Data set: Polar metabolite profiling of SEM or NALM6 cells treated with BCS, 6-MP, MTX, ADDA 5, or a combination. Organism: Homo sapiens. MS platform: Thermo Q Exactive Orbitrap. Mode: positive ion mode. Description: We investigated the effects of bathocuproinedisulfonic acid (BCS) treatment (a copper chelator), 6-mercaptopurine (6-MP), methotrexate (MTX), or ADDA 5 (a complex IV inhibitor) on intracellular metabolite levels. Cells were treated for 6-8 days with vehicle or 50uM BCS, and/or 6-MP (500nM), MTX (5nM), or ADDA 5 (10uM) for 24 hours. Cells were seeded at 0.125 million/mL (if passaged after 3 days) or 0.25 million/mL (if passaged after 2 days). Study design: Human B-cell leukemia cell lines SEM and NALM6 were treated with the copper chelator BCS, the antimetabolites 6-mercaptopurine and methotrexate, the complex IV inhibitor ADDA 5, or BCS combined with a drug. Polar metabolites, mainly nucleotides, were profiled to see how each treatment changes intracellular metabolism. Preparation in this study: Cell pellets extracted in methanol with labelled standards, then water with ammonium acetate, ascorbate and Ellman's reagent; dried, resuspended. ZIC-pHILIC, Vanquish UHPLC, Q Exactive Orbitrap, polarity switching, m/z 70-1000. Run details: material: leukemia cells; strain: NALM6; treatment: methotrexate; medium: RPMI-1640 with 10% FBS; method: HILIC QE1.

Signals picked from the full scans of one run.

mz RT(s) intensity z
218.065 735 5.3e4 -
179.045 735 5.0e4 -
100.075 735 5.0e4 -
204.086 735 4.9e4 -
374.362 735 4.7e4 -
202.143 735 4.6e4 -
182.044 735 4.4e4 -
333.092 737 3.2e5 -
369.249 737 3.0e5 -
712.219 737 2.1e5 -
406.058 737 1.3e5 -
110.071 737 1.2e5 -
600.004 737 1.0e5 -
708.510 737 8.7e4 -
511.092 737 8.1e4 -
830.588 737 7.3e4 -
348.055 737 6.5e4 -
221.055 737 5.8e4 -
315.174 737 4.8e4 -
249.107 737 4.4e4 -
130.086 737 4.3e4 -
116.070 738 5.1e5 -
133.097 738 3.6e5 -
156.990 738 1.7e5 -
302.243 738 1.1e5 -
115.086 738 1.0e5 -
162.961 738 9.6e4 -
157.080 738 9.5e4 -
227.102 738 7.5e4 -
198.017 738 6.5e4 -
334.076 740 2.6e5 -
379.044 740 7.6e4 -
139.988 742 9.1e4 -
158.986 742 8.4e4 -
184.943 742 6.1e4 -
125.107 742 5.4e4 -
115.964 742 4.8e4 -
181.014 743 5.2e4 -
453.087 745 5.0e4 -
170.044 745 4.1e4 -
185.128 747 6.0e4 -
88.021 747 3.9e4 -
214.118 748 7.8e4 -
186.039 748 6.2e4 -
172.060 748 5.6e4 -
242.065 748 5.1e4 -
396.162 748 4.9e4 -
386.071 750 2.3e5 -
403.118 750 8.1e4 -
239.012 750 4.5e4 -
380.082 752 8.6e5 1
345.045 752 7.5e5 1
327.034 752 1.6e5 -
358.076 752 1.5e5 -
421.108 752 1.5e5 -
204.050 752 1.4e5 -
407.019 752 1.2e5 -
438.099 752 1.1e5 -
482.113 752 7.0e4 -
299.039 752 5.8e4 -
357.249 752 5.2e4 -
435.076 752 5.2e4 -
401.011 753 6.1e5 1
586.993 753 2.4e5 -
317.050 753 1.9e5 -
338.156 753 1.6e5 -
564.978 753 1.3e5 -
339.055 753 1.2e5 -
546.968 753 1.2e5 -
171.028 753 1.0e5 -
153.018 753 8.4e4 -
361.037 753 8.1e4 -
278.134 753 7.9e4 -
341.047 753 7.5e4 -
356.082 753 7.0e4 -
286.055 753 7.0e4 -
462.361 753 6.2e4 -
526.002 753 6.0e4 -
171.047 753 4.5e4 -
168.029 755 6.3e4 -
114.110 755 4.8e4 -
130.159 755 4.4e4 -
128.107 755 4.4e4 -
192.076 755 4.3e4 -
167.092 755 4.1e4 -
123.091 756 5.3e4 -
137.082 756 4.4e4 -
563.977 758 5.8e5 -
545.964 758 4.8e5 -
439.044 758 3.0e5 1
124.093 758 1.4e5 -
444.031 758 1.3e5 -
605.004 758 1.3e5 -
565.976 758 1.1e5 -
562.993 758 8.6e4 -
567.946 758 8.1e4 -
513.119 758 7.9e4 -
598.068 758 6.3e4 -
585.959 758 6.1e4 -
100.075 758 5.2e4 -
307.267 758 5.1e4 -
242.175 758 4.2e4 -
347.071 760 6.6e5 -
152.056 760 1.9e5 -
185.111 760 1.5e5 -
405.009 760 1.5e5 -
497.097 760 1.3e5 -
331.029 760 1.2e5 -
369.053 760 1.1e5 -
248.076 760 6.3e4 -
397.202 760 4.1e4 -
124.124 761 7.3e4 -
152.082 761 4.2e4 -
366.066 765 5.1e5 1
371.021 765 2.2e5 -
191.139 765 7.3e4 -
396.998 765 5.8e4 -
145.170 765 3.6e4 -
100.063 766 8.5e5 -
72.068 766 2.3e5 -
386.162 766 1.9e5 -
85.076 766 1.0e5 -
243.157 766 8.3e4 -
96.044 766 5.8e4 -
462.361 766 5.5e4 -
393.003 766 5.4e4 -
169.060 766 5.3e4 -
136.075 766 4.0e4 -
161.128 768 2.4e5 -
352.168 768 4.6e4 -
429.387 768 3.7e4 -
158.081 769 3.7e4 -
144.102 771 1.4e5 -
149.082 771 7.4e4 -
377.118 771 7.3e4 -
452.103 771 6.3e4 -
172.982 771 5.7e4 -
221.017 771 5.3e4 -
262.139 771 5.2e4 -
760.583 771 4.9e4 -
123.079 771 4.2e4 -
242.065 771 4.1e4 -
249.108 771 3.6e4 -
436.222 773 9.8e4 -
124.050 773 9.0e4 -
174.112 773 5.1e4 -
364.065 774 6.6e4 -
154.044 774 6.1e4 -
166.108 774 5.4e4 -
157.060 774 4.5e4 -
118.122 774 4.4e4 -
237.169 774 4.1e4 -
370.167 776 2.0e5 -
988.583 776 1.1e5 -
621.318 776 1.1e5 -
710.363 776 7.4e4 -
988.763 776 7.1e4 -
259.140 776 6.2e4 -
499.986 776 5.4e4 -
202.143 776 5.1e4 -
113.034 776 4.3e4 -
171.040 776 3.8e4 -
179.027 776 3.8e4 -
198.112 776 3.7e4 -
119.085 778 2.1e5 -
455.080 778 1.1e5 -
525.083 778 7.9e4 -
301.055 778 7.2e4 -
164.084 778 6.1e4 -
127.061 778 5.5e4 -
485.219 778 5.1e4 -
440.942 778 5.1e4 -
123.091 778 5.0e4 -
471.269 778 4.8e4 -
100.039 778 4.7e4 -
172.060 778 4.6e4 -
185.184 778 4.5e4 -
663.452 778 4.3e4 -
206.066 778 3.9e4 -
376.005 778 3.7e4 -
152.107 778 3.6e4 -
175.148 778 3.6e4 -
125.107 781 5.9e4 -
100.063 783 7.5e5 -
221.055 783 4.9e4 -
252.105 783 3.9e4 -
234.982 784 6.8e4 -
170.081 784 5.5e4 -
403.118 784 4.3e4 -
225.071 784 4.0e4 -
96.081 786 4.4e4 -
124.091 787 3.4e5 -
474.085 787 7.2e4 -
205.060 787 4.8e4 -
381.049 787 4.4e4 -
197.017 787 4.3e4 -
680.479 787 4.3e4 -
117.113 787 4.2e4 -
144.927 789 4.6e4 -
124.082 792 3.7e5 -
